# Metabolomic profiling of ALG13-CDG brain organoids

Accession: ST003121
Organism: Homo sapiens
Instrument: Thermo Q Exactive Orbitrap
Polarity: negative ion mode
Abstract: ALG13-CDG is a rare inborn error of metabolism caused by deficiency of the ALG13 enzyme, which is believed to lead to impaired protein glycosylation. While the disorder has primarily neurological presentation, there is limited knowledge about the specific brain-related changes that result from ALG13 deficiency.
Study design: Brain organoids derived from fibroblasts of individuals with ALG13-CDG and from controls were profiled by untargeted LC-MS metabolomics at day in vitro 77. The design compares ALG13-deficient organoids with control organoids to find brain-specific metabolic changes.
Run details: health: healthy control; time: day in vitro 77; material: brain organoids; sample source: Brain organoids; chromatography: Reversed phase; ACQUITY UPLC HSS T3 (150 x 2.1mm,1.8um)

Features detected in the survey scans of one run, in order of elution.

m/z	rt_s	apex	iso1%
116.929	46	7.0e6	-
115.920	46	2.4e6	-
87.045	47	1.2e7	5
157.016	47	8.6e5	-
158.008	47	6.2e5	-
100.934	48	7.3e6	-
116.921	48	4.7e6	-
132.924	48	4.5e6	-
99.926	48	3.7e6	-
73.030	48	3.6e6	-
114.934	48	2.7e6	-
131.944	48	2.0e6	-
101.061	48	1.9e6	-
118.927	48	1.6e6	-
234.865	48	1.3e6	-
200.859	48	1.2e6	-
230.869	48	1.1e6	-
234.867	48	8.8e5	-
293.888	48	6.8e5	-
133.924	48	5.4e5	-
216.854	48	1.9e6	-
159.939	48	1.5e6	-
141.017	49	1.1e7	-
174.934	49	1.2e6	-
72.009	50	8.5e5	-
141.017	52	8.1e6	-
114.056	52	6.1e6	-
155.002	52	1.2e6	-
202.026	54	4.1e6	-
187.010	55	8.3e6	5
376.987	55	3.1e6	-
202.987	55	2.1e6	-
393.962	55	1.6e6	9
236.992	55	1.6e6	12
378.982	55	1.2e6	-
258.940	55	1.0e6	23
334.976	55	8.5e5	-
174.002	55	8.3e5	12
392.964	55	7.8e5	-
321.958	55	7.1e5	-
362.971	55	6.9e5	-
184.010	55	6.8e5	10
172.994	55	4.9e5	-
343.036	56	9.3e6	22
202.027	56	7.7e6	2
377.985	56	4.3e6	-
359.014	56	3.2e6	10
335.974	56	2.9e6	6
329.021	56	1.9e6	25
363.969	56	1.1e6	-
188.011	56	9.4e5	18
159.015	56	7.5e5	14
379.982	56	7.0e5	-
485.049	56	6.5e5	-
344.998	56	5.6e5	-
519.997	56	5.4e5	44
188.005	56	5.3e5	-
501.027	56	5.2e5	-
301.026	56	1.8e6	24
317.976	57	6.1e6	8
299.006	57	3.8e6	9
269.013	57	2.5e6	8
507.044	57	1.8e6	-
351.015	57	1.4e6	-
425.040	57	1.1e6	27
318.974	57	8.5e5	-
441.018	57	7.8e5	-
523.020	57	6.7e5	-
365.031	58	1.2e7	11
447.035	58	9.7e6	17
481.983	58	4.5e6	11
399.979	58	3.2e6	-
529.038	58	2.8e6	21
284.029	58	1.9e6	27
398.982	58	1.2e6	-
480.986	58	1.1e6	-
381.009	58	1.1e6	-
433.019	58	1.1e6	-
605.022	58	5.3e5	-
396.982	58	5.1e5	-
127.001	58	7.6e6	4
463.008	58	4.1e6	16
381.004	58	2.5e6	13
299.002	58	1.7e6	10
497.957	58	1.6e6	-
545.012	58	1.4e6	23
611.041	58	1.4e6	24
627.016	58	1.1e6	24
415.953	58	1.0e6	-
709.018	58	8.8e5	32
693.043	58	7.0e5	-
563.987	58	7.0e5	-
478.983	59	9.8e5	18
642.991	59	6.3e5	-
560.988	59	6.2e5	-
806.994	59	5.9e5	-
724.992	59	5.8e5	31
156.991	59	1.7e7	-
291.007	59	3.0e6	10
209.004	59	1.8e6	-
